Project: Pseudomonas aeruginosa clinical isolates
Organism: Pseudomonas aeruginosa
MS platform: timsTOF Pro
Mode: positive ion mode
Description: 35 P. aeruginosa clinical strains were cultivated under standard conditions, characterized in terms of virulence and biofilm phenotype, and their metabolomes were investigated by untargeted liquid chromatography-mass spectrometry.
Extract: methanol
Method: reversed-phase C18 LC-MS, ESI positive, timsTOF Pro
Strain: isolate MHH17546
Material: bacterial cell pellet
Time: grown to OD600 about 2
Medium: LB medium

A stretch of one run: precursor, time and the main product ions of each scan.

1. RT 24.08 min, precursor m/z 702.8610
Mass:
85.100 90.977 101.069 158.102 158.965 160.112 226.951 227.956 237.147 294.939 362.926 679.072 700.666 701.146
Relative intensity:
0.020 0.565 0.022 0.019 0.118 0.019 1.000 0.042 0.018 0.072 0.118 0.022 0.032 0.035

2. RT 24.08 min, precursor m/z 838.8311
Mass:
86.096 90.977 91.979 158.964 226.952 228.956 294.938 301.214 358.238 362.929 363.928 430.914 498.903 566.893
Relative intensity:
0.049 1.000 0.036 0.195 0.718 0.041 0.064 0.036 0.052 0.151 0.051 0.295 0.044 0.037

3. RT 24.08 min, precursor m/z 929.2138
Mass:
73.046 90.976 135.002 158.964 162.052 174.128 194.117 226.952 269.997 342.015 356.075 362.925 702.862 929.213
Relative intensity:
0.072 0.153 0.068 0.082 0.061 0.138 0.077 0.141 0.061 0.067 0.074 0.067 0.070 1.000

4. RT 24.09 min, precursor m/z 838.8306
Mass:
90.977 156.954 158.097 158.964 226.952 228.958 292.932 294.940 312.037 360.916 362.928 378.134 430.914 566.896
Relative intensity:
0.973 0.051 0.041 0.210 1.000 0.044 0.043 0.140 0.053 0.050 0.340 0.042 0.306 0.045

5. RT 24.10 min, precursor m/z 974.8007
Mass:
73.045 90.977 156.954 158.964 174.133 176.066 224.944 226.951 294.936 362.929 430.914 498.904 566.886 942.694
Relative intensity:
0.054 1.000 0.076 0.346 0.068 0.058 0.145 0.744 0.123 0.136 0.673 0.078 0.095 0.068

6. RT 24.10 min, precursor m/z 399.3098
Mass:
81.018 92.981 94.025 109.045 111.043 128.952 129.066 145.096 166.118 174.127 180.098 190.114 283.140 399.309
Relative intensity:
0.257 0.119 0.087 0.104 0.119 0.090 0.097 0.097 0.112 0.097 0.097 0.092 0.119 1.000

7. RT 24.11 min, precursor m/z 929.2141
Mass:
90.976 101.073 148.068 174.129 192.080 226.946 239.006 241.010 267.997 281.054 419.271 434.241 825.613 929.210
Relative intensity:
0.204 0.168 0.154 0.185 0.127 0.166 0.142 0.142 0.108 0.118 0.137 0.118 0.120 1.000

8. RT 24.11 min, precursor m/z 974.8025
Mass:
90.977 156.960 158.966 161.016 174.127 226.952 362.927 428.827 430.914 431.920 498.900 499.901 499.985 566.892
Relative intensity:
1.000 0.040 0.170 0.037 0.045 0.497 0.182 0.036 0.305 0.055 0.102 0.043 0.045 0.052

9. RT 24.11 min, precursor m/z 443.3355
Mass:
60.081 101.078 153.051 174.131 200.106 240.169 245.122 258.959 272.107 283.137 389.247 399.173 441.366 443.334
Relative intensity:
0.041 0.052 0.046 0.053 0.069 0.044 0.037 0.041 0.041 0.047 0.053 0.035 0.034 1.000

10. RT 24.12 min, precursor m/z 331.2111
Mass:
79.053 119.070 131.074 132.045 134.098 155.111 156.079 158.100 194.026 223.136 229.078 231.111 258.127 331.210
Relative intensity:
0.107 0.088 0.099 0.121 0.135 0.132 0.115 0.107 0.102 0.080 0.099 0.074 0.140 1.000

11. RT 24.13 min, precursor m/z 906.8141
Mass:
90.977 158.964 176.066 193.119 226.952 294.941 362.928 364.883 430.916 498.902 566.894 732.466 778.013 870.127
Relative intensity:
1.000 0.245 0.047 0.046 0.568 0.068 0.257 0.038 0.223 0.087 0.040 0.044 0.042 0.066

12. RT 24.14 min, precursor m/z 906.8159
Mass:
90.977 158.965 174.129 175.111 176.064 198.138 226.952 294.939 302.167 362.928 363.931 430.913 498.901 566.887
Relative intensity:
1.000 0.459 0.127 0.055 0.103 0.057 0.779 0.138 0.061 0.270 0.100 0.493 0.157 0.066

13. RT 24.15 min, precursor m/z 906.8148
Mass:
90.977 150.090 156.954 158.098 158.965 162.050 226.953 226.975 294.938 362.927 430.913 498.899 507.974 634.875
Relative intensity:
1.000 0.068 0.219 0.069 0.237 0.110 0.806 0.068 0.072 0.583 0.499 0.071 0.088 0.081

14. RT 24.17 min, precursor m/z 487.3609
Mass:
80.947 81.019 90.976 99.119 125.098 150.091 158.963 165.111 182.100 194.114 205.090 210.112 216.922 487.361
Relative intensity:
0.135 0.093 0.233 0.074 0.066 0.089 0.053 0.063 0.057 0.334 0.066 0.077 0.068 1.000

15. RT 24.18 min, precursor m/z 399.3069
Mass:
62.982 81.018 94.026 108.033 111.007 144.078 150.089 164.106 165.111 194.116 198.123 210.002 210.108 399.309
Relative intensity:
0.075 0.218 0.142 0.059 0.050 0.069 0.113 0.085 0.071 0.144 0.069 0.055 0.050 1.000

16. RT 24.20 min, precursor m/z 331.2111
Mass:
57.069 119.009 128.953 145.087 158.098 159.101 171.103 192.109 194.117 238.160 258.130 261.137 315.189 331.209
Relative intensity:
0.102 0.104 0.080 0.058 0.064 0.086 0.074 0.076 0.062 0.082 0.068 0.068 0.068 1.000

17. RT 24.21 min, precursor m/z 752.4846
Mass:
90.979 156.951 158.965 174.125 190.122 225.951 226.958 356.199 365.269 368.130 371.243 412.852 561.247 752.483
Relative intensity:
0.059 0.047 0.076 0.047 0.053 0.045 0.043 0.052 0.061 0.047 0.044 0.052 0.051 1.000

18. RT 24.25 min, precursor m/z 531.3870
Mass:
59.059 84.047 90.976 97.062 122.098 132.081 158.966 185.074 226.952 509.660 529.369 529.403 529.458 531.386
Relative intensity:
0.060 0.047 0.068 0.049 0.047 0.047 0.110 0.049 0.080 0.050 0.074 0.063 0.054 1.000

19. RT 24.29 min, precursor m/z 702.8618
Mass:
90.977 102.073 111.043 130.065 158.965 226.952 240.174 292.930 294.939 362.928 370.149 386.191 430.920 700.674
Relative intensity:
0.426 0.017 0.015 0.015 0.185 1.000 0.014 0.019 0.035 0.052 0.019 0.017 0.035 0.043

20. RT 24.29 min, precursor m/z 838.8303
Mass:
90.977 91.980 135.004 158.964 194.112 226.952 294.943 362.928 364.940 430.912 498.907 815.594 836.572 837.078
Relative intensity:
1.000 0.091 0.037 0.196 0.048 0.709 0.182 0.324 0.039 0.252 0.061 0.038 0.044 0.047

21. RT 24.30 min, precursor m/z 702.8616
Mass:
81.032 90.977 145.091 156.955 158.965 197.120 226.952 292.923 294.942 362.928 385.179 387.169 430.913 700.674
Relative intensity:
0.022 0.534 0.032 0.036 0.216 0.024 1.000 0.027 0.045 0.117 0.021 0.021 0.022 0.057

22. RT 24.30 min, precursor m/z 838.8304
Mass:
90.977 156.953 158.965 174.126 192.086 226.952 227.970 294.943 362.926 364.934 430.916 431.922 836.578 837.071
Relative intensity:
0.962 0.113 0.173 0.087 0.047 1.000 0.046 0.038 0.412 0.051 0.188 0.070 0.056 0.091

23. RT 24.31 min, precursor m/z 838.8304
Mass:
90.977 156.956 158.964 159.098 159.967 174.132 226.952 227.955 294.941 362.928 430.915 498.898 836.573 836.787
Relative intensity:
1.000 0.043 0.190 0.045 0.051 0.039 0.941 0.084 0.084 0.257 0.281 0.059 0.061 0.040

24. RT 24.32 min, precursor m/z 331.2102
Mass:
58.065 98.988 198.128 219.058 222.137 255.095 259.135 299.152 299.182 300.157 301.167 302.173 316.208 331.211
Relative intensity:
0.091 0.075 0.057 0.057 0.080 0.059 0.061 0.066 0.059 0.105 0.130 0.077 0.082 1.000

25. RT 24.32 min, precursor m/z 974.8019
Mass:
90.977 92.981 158.964 174.125 176.061 224.939 226.952 227.956 228.954 362.931 430.915 498.907 566.889 968.446
Relative intensity:
1.000 0.073 0.846 0.071 0.077 0.098 0.575 0.079 0.171 0.302 0.427 0.123 0.208 0.087

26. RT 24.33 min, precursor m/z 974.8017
Mass:
90.977 156.957 158.965 162.052 174.129 226.951 245.149 294.938 362.925 430.915 498.898 498.976 566.893 941.696
Relative intensity:
0.870 0.144 1.000 0.199 0.097 0.560 0.121 0.108 0.770 0.473 0.183 0.093 0.133 0.113

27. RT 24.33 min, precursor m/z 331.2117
Mass:
83.010 92.060 102.128 145.093 194.096 207.106 238.169 259.125 264.191 265.105 301.170 308.183 317.161 331.211
Relative intensity:
0.054 0.063 0.065 0.041 0.031 0.028 0.051 0.039 0.027 0.032 0.117 0.054 0.024 1.000

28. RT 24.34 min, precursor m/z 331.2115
Mass:
82.064 103.012 144.074 158.096 165.046 172.110 173.119 194.120 208.106 263.091 274.161 289.158 299.152 331.211
Relative intensity:
0.072 0.058 0.076 0.113 0.067 0.104 0.107 0.083 0.065 0.107 0.067 0.058 0.132 1.000

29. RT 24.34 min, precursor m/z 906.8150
Mass:
70.074 90.976 91.979 108.986 156.955 158.965 161.022 226.951 292.928 294.941 362.926 363.929 430.912 498.904
Relative intensity:
0.064 1.000 0.057 0.057 0.106 0.350 0.064 0.830 0.065 0.126 0.329 0.069 0.302 0.069

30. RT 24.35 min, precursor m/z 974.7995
Mass:
90.977 101.070 158.964 159.966 175.028 226.952 227.957 294.940 362.926 400.193 430.916 498.905 566.887 634.874
Relative intensity:
1.000 0.083 0.663 0.064 0.058 0.587 0.061 0.133 0.364 0.061 0.350 0.245 0.099 0.061
